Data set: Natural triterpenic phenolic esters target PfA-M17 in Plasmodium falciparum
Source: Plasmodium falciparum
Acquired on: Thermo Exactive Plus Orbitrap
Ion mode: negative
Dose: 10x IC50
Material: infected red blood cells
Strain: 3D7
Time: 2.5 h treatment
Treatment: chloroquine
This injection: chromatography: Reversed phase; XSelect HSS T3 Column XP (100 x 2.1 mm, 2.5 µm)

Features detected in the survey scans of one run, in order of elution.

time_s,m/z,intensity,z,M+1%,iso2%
818,461.009,8.2e5,-,-,-
818,544.962,1.1e6,1,9,-
818,780.031,5.9e5,1,27,-
819,690.914,2.4e6,1,9,7
819,290.967,2.3e6,1,7,-
819,214.180,1.9e6,-,-,-
819,916.972,1.2e6,1,24,-
819,450.980,9.6e5,1,12,-
819,210.981,9.4e5,-,-,-
819,374.877,9.1e5,-,-,-
819,866.877,6.2e5,-,-,-
819,782.035,2.1e6,1,20,-
819,174.949,9.1e5,-,-,-
819,546.941,6.5e5,-,-,-
819,282.019,6.3e5,-,-,-
820,536.912,5.7e6,1,6,5
820,302.532,2.6e6,2,27,-
820,712.875,9.3e5,1,15,-
820,466.930,9.3e5,-,-,-
820,174.946,6.2e5,-,-,-
820,174.967,6.1e5,-,-,-
820,897.891,6.3e5,-,-,-
821,186.935,6.1e5,-,-,-
822,790.828,5.2e6,-,-,-
822,827.372,1.1e6,1,17,-
822,966.790,1.0e6,1,25,-
822,915.354,8.1e5,1,27,-
822,943.384,7.7e5,1,22,-
822,614.864,3.5e6,1,10,-
822,127.585,2.2e6,-,-,-
822,855.403,8.4e5,1,14,-
822,703.348,8.3e5,-,-,-
822,264.951,5.7e5,-,-,-
823,358.905,1.9e6,-,-,-
823,200.952,1.8e6,-,-,-
823,201.412,1.2e6,-,-,-
823,791.329,7.9e5,2,90,-
823,189.076,6.4e5,-,-,-
823,898.419,2.2e6,1,22,-
823,174.939,1.5e6,-,-,-
823,175.019,1.4e6,-,-,-
823,159.066,1.1e6,-,-,-
823,174.979,1.1e6,-,-,-
823,174.933,1.1e6,-,-,-
823,224.022,9.6e5,-,-,-
823,174.926,7.9e5,-,-,-
823,174.627,7.2e5,-,-,-
824,810.437,2.1e6,1,13,-
824,214.180,1.7e6,-,-,-
824,986.400,1.7e6,1,22,-
824,739.391,9.1e5,1,17,-
824,534.868,8.2e5,-,-,-
824,898.920,8.1e5,2,62,-
824,810.939,6.6e5,-,-,-
824,465.357,6.0e5,-,-,-
824,168.990,4.4e6,-,-,-
824,918.029,4.0e6,1,25,8
824,350.910,2.1e6,-,-,-
824,175.021,1.2e6,-,-,-
824,350.934,7.6e5,-,-,-
824,367.017,7.2e5,-,-,-
825,174.893,1.3e6,-,-,-
825,579.794,7.8e5,-,-,-
826,174.960,4.1e6,-,-,-
826,344.954,3.4e6,1,5,3
826,268.131,1.9e6,-,-,-
826,259.056,1.4e6,1,8,-
826,270.128,7.1e5,-,-,-
826,520.917,6.4e5,-,-,-
826,553.338,6.3e5,-,-,-
826,526.906,5.9e5,-,-,-
826,209.058,5.9e5,-,-,-
826,320.977,2.0e6,1,9,-
826,496.941,1.4e6,1,9,-
826,154.998,1.1e6,1,7,-
826,133.014,7.3e5,-,-,-
826,159.985,6.7e5,-,-,-
827,548.865,6.7e5,-,-,-
827,403.831,1.7e6,-,-,-
827,468.066,8.9e5,1,15,-
827,348.972,7.8e5,-,-,-
827,250.972,6.9e5,-,-,-
827,302.044,6.0e5,-,-,-
828,289.067,2.3e6,1,9,-
828,111.008,2.0e6,1,6,-
828,154.998,1.2e6,1,6,-
828,343.006,1.2e6,1,11,-
828,597.145,8.2e5,1,26,-
828,472.084,8.1e5,1,16,-
828,649.995,2.6e6,1,14,6
829,440.131,1.2e6,1,22,-
829,129.019,1.2e6,-,-,-
829,416.059,1.0e6,1,13,-
829,219.562,7.4e5,2,28,-
829,616.094,6.1e5,1,28,-
830,663.084,1.1e6,1,25,-
830,588.073,6.7e5,1,21,-
830,228.050,1.7e6,1,11,-
830,422.025,1.2e6,1,13,-
830,839.046,5.8e5,1,29,-
831,174.939,7.8e5,-,-,-
832,578.957,4.3e6,1,11,5
832,514.951,2.2e6,1,8,3
832,617.979,1.8e6,1,13,6
832,159.066,1.5e6,-,-,-
832,754.920,9.5e5,1,12,-
832,442.016,5.4e6,1,11,3
832,214.180,3.0e6,-,-,-
833,338.987,4.9e6,1,9,10
833,396.036,9.1e5,-,-,-
833,414.043,7.3e5,-,-,-
834,174.960,2.2e6,-,-,-
834,218.139,2.0e6,-,-,-
834,344.028,1.6e6,1,10,-
834,176.935,2.1e6,-,-,-
834,196.922,1.4e6,-,-,-
834,304.077,1.4e6,1,11,-
834,140.966,1.3e6,-,-,-
834,136.076,8.9e5,1,8,-
834,270.976,7.0e5,1,8,-
834,480.041,6.5e5,1,14,-
835,415.065,1.0e6,1,15,-
835,402.045,9.8e5,1,13,-
835,334.956,9.7e5,-,-,-
835,500.961,8.2e5,-,-,-
835,317.098,7.8e5,1,16,-
835,436.955,6.6e5,-,-,-
836,352.899,1.3e6,-,-,-
836,342.938,2.8e6,1,5,3
836,176.935,2.7e6,-,-,-
836,140.967,2.3e6,-,-,-
836,370.890,2.1e6,-,-,-
836,624.850,1.9e6,-,-,-
836,176.925,1.6e6,-,-,-
836,546.854,6.2e5,-,-,-
836,139.970,5.7e5,-,-,-
838,341.063,6.6e5,1,16,-
838,203.055,6.4e5,-,-,-
839,218.139,2.6e6,-,-,-
839,558.062,1.0e6,-,-,-
840,347.170,1.7e6,1,18,-
840,273.072,1.5e6,1,10,-
841,141.055,1.1e6,1,9,-
841,208.061,9.4e5,1,12,-
841,154.965,9.3e5,-,-,-
841,387.034,6.8e5,1,17,-
842,131.071,2.2e6,1,7,-
842,289.067,1.3e6,1,11,-
842,548.865,7.0e5,-,-,-
843,288.217,6.5e5,1,18,-
843,175.096,3.7e6,-,-,-
844,274.056,1.1e6,1,10,-
844,172.069,6.1e5,-,-,-
845,111.081,5.1e6,1,7,-
845,302.233,3.8e6,1,18,-
845,196.938,1.0e6,-,-,-
845,401.049,1.0e6,1,14,-
845,372.901,9.3e5,-,-,-
846,282.206,9.1e5,1,18,-
846,156.074,4.0e6,1,4,-
846,479.046,1.3e6,1,12,-
846,196.975,5.9e5,-,-,-
847,161.081,2.3e6,1,8,-
847,391.309,1.4e6,1,22,34
847,246.170,6.3e5,1,14,-
847,218.139,3.5e6,-,-,-
847,158.118,1.4e6,-,-,-
847,141.016,1.2e6,-,-,-
848,111.081,5.1e6,-,-,-
848,415.353,4.3e6,1,26,-
848,277.991,2.2e6,-,-,-
848,174.960,1.3e6,-,-,-
849,598.050,1.2e6,1,18,-
849,628.914,6.7e5,-,-,-
850,452.951,3.8e6,1,6,3
850,853.048,1.6e6,1,22,6
850,777.947,1.5e6,1,14,-
850,427.018,6.6e5,-,-,-
850,273.108,6.0e5,1,13,-
850,704.015,1.3e6,1,17,8
851,248.022,4.2e6,-,-,-
852,156.945,5.4e6,-,-,-
853,401.014,2.2e6,1,10,-
854,378.096,2.5e6,1,13,5
854,268.191,5.8e5,1,17,-
855,355.259,2.5e6,1,21,-
855,260.149,1.1e6,1,14,-
855,191.092,5.7e6,-,-,-
855,217.107,7.7e5,-,-,-
856,303.082,1.4e6,-,-,-
856,377.134,9.2e5,1,19,-
858,182.988,2.6e6,-,-,-
859,156.945,5.0e6,-,-,-
859,481.007,1.2e6,1,10,-
859,174.953,9.0e5,-,-,-
860,386.161,8.0e5,2,27,-
860,619.235,7.3e5,1,28,-
860,272.222,7.0e5,1,15,-
862,345.238,1.6e6,1,19,-
863,410.026,1.5e6,1,11,-
863,214.180,5.2e6,-,-,-
863,182.988,3.7e6,1,3,-
863,304.176,2.0e6,1,15,-
863,226.995,1.9e6,1,5,-
863,317.061,7.7e5,1,12,-
863,158.082,7.6e5,1,8,-
863,243.009,6.1e5,-,-,-
863,112.985,5.8e5,-,-,-
864,286.238,3.2e6,1,18,1
864,233.029,8.6e5,1,10,-
864,215.176,8.3e5,1,11,-
864,191.019,4.6e6,-,-,-
864,341.038,3.1e6,1,10,-
866,224.056,9.9e5,1,9,-
866,362.616,7.4e5,2,36,-
867,212.980,9.0e5,-,-,-
867,457.602,6.5e5,2,32,-
868,172.098,2.6e6,-,-,-
869,284.222,1.3e6,1,18,-
869,288.181,2.0e6,-,-,-
869,443.183,1.1e6,2,40,-
869,329.280,1.0e6,1,21,-
869,464.096,9.5e5,1,17,-
869,280.131,7.8e5,-,-,-
870,156.945,3.7e6,1,1,-
870,172.097,3.3e6,1,9,-
870,129.055,2.0e6,1,7,-
870,462.066,1.6e6,1,14,-
871,182.988,3.3e6,-,-,-
871,127.076,1.0e6,1,8,-
872,401.337,9.2e5,1,24,-
874,182.988,2.7e6,-,-,-
874,217.071,4.0e6,1,10,2
874,302.051,1.9e6,1,13,-
874,611.095,7.0e5,1,21,-
875,496.025,1.4e6,1,14,5
875,481.007,1.4e6,1,12,6
875,718.303,1.4e6,1,38,8
876,214.180,4.0e6,-,-,-
876,224.056,1.3e6,-,-,-
876,256.227,6.2e5,1,17,-
877,292.176,8.5e5,1,15,-
877,369.589,8.3e5,2,31,-
877,170.118,7.3e5,-,-,-
877,169.048,6.4e5,-,-,-
877,331.259,6.3e5,1,19,-
878,187.060,6.6e5,1,8,-
878,200.986,5.7e5,-,-,-
878,300.181,6.0e5,1,18,-
880,268.131,2.2e6,1,13,33
880,159.102,4.7e6,-,-,-
881,156.102,4.4e6,-,-,-
881,270.985,5.8e5,-,-,-
882,280.131,7.6e5,1,15,35
883,191.092,3.3e6,-,-,-
883,143.071,2.2e6,1,8,-
883,208.134,1.7e6,1,14,-
883,129.055,1.2e6,1,6,-
884,244.154,1.1e6,-,-,-
884,344.243,6.2e5,-,-,-
885,131.071,1.1e6,-,-,-
885,139.076,8.7e5,1,9,-
885,670.327,8.7e5,2,62,-
886,392.264,1.4e6,1,19,-
886,317.196,6.0e5,1,16,-
886,333.191,6.7e5,1,16,-
887,241.105,9.3e5,1,11,-
887,404.264,8.9e5,1,22,-
887,343.097,7.3e5,1,12,-
887,138.019,7.2e5,-,-,-
888,203.109,1.0e6,1,9,29
889,191.092,3.1e6,-,-,-
889,576.242,6.0e5,2,51,-
890,286.238,2.7e6,1,17,-
890,450.081,1.7e6,1,13,4
890,171.066,1.2e6,1,9,-
890,159.106,6.8e5,-,-,-
892,111.081,4.4e6,-,-,-
892,214.180,2.9e6,-,-,-
892,141.016,2.2e6,-,-,-
892,187.097,1.8e6,1,10,-
892,173.081,3.0e6,-,-,-
892,305.196,7.7e5,1,15,-
894,173.081,3.5e6,-,-,-
894,282.207,3.4e6,1,19,-
894,146.090,3.2e6,1,4,-
896,144.066,3.5e6,-,-,-
896,343.259,8.8e5,1,16,-
896,374.254,7.4e5,1,20,-
896,345.275,2.9e6,1,21,-
896,258.097,6.1e5,1,13,-
897,304.552,3.3e6,2,20,-
897,143.071,2.1e6,1,8,22
897,247.118,7.9e5,1,10,-
897,388.269,6.6e5,-,-,-
898,238.071,8.6e5,1,11,-
899,232.154,4.8e6,-,-,-
899,359.124,1.5e6,1,19,-
899,333.191,6.0e5,1,21,-
900,402.248,2.9e6,1,23,2
900,347.170,2.4e6,1,20,-
900,406.243,1.7e6,1,20,-
900,279.105,6.8e5,1,9,-
900,232.154,4.9e6,-,-,-
900,316.212,1.2e6,1,18,-
901,156.102,4.7e6,-,-,-
901,242.212,1.1e6,-,-,-
903,225.112,1.9e6,1,13,-
903,286.165,9.6e5,1,15,-
903,264.136,1.9e6,1,12,33
904,188.092,2.5e6,1,9,-
904,402.009,5.5e6,1,11,2
904,657.939,4.4e6,1,10,4
904,723.467,1.3e6,1,16,-
904,503.958,1.0e6,1,8,-
904,337.034,7.7e5,-,-,-
904,569.957,5.7e5,-,-,-
905,240.484,1.5e6,-,-,-
905,715.470,6.8e5,1,17,-
905,386.015,6.5e5,1,10,-
905,217.071,3.8e6,1,9,-
905,354.982,1.4e6,1,7,-
906,362.602,6.8e5,2,34,-
906,354.922,6.2e5,-,-,-
907,328.248,3.7e6,1,20,2
907,396.993,1.7e6,1,8,-
907,265.954,1.0e6,-,-,-
907,166.974,6.8e5,-,-,-
907,243.170,6.4e5,-,-,-
907,579.025,3.5e6,1,15,4
907,303.191,2.1e6,1,17,-
907,202.108,7.8e5,-,-,-
907,353.029,6.4e5,-,-,-
908,747.934,2.7e6,1,13,7
908,171.066,1.5e6,-,-,-
908,354.973,1.4e6,-,-,-
908,258.207,1.1e6,1,14,-
908,189.076,9.8e5,1,10,-
909,137.024,3.8e6,-,-,-
909,111.081,2.2e6,-,-,-
909,202.108,1.2e6,-,-,-
911,796.867,3.3e6,1,12,7
911,159.066,2.8e6,1,8,-
911,241.319,2.4e6,-,-,-
911,547.731,2.1e6,2,51,-
911,706.873,1.9e6,1,9,7
911,982.081,1.1e6,1,23,14
911,176.935,6.8e5,-,-,-
911,184.985,2.4e6,-,-,-
911,290.947,2.1e6,-,-,-
912,145.086,3.9e6,-,-,-
912,143.071,7.3e5,-,-,-
912,278.966,7.0e5,-,-,-
912,203.092,6.6e5,-,-,-
913,111.081,2.2e6,-,-,-
913,202.108,8.8e5,-,-,-
913,552.891,8.8e5,-,-,-
913,534.195,6.0e5,1,23,-
913,732.118,2.2e6,1,25,7
913,286.933,2.1e6,-,-,-
913,264.919,1.3e6,-,-,-
914,157.086,5.3e6,-,-,-
914,191.019,2.9e6,-,-,-
914,302.232,1.0e6,1,16,-
914,200.128,7.9e5,-,-,-
914,256.227,6.8e5,-,-,-
915,350.919,1.3e6,-,-,-
915,141.016,1.0e6,-,-,-
915,287.197,9.2e5,1,20,-
915,787.940,8.4e5,1,14,-
915,258.097,7.1e5,1,15,-
915,421.680,6.7e5,2,49,-
916,159.066,2.6e6,-,-,-
916,156.945,2.0e6,-,-,-
916,250.121,6.6e5,-,-,-
916,748.917,2.3e6,1,14,6
916,418.954,1.2e6,-,-,-
916,162.982,9.2e5,-,-,-
916,697.945,8.7e5,-,-,-
916,308.977,7.5e5,-,-,-
917,260.487,1.9e6,-,-,-
917,185.081,5.7e6,1,11,-
917,246.940,4.0e6,-,-,-
917,658.923,3.9e6,1,12,6
917,471.214,1.1e6,2,42,-
918,400.943,3.9e6,1,6,4
918,284.222,2.4e6,1,21,-
918,199.968,1.9e6,-,-,-
918,172.097,1.2e6,1,10,-
918,966.926,1.2e6,1,28,-
918,504.942,1.2e6,-,-,-
918,141.092,7.9e5,-,-,-
918,300.217,7.8e5,1,18,-
918,120.743,6.1e5,-,-,-
919,371.537,5.0e6,2,23,-
919,744.081,4.0e6,1,24,7
919,241.478,1.2e6,2,35,-
919,142.123,1.1e6,-,-,-
919,252.490,5.0e6,-,-,-
919,158.922,7.5e5,-,-,-
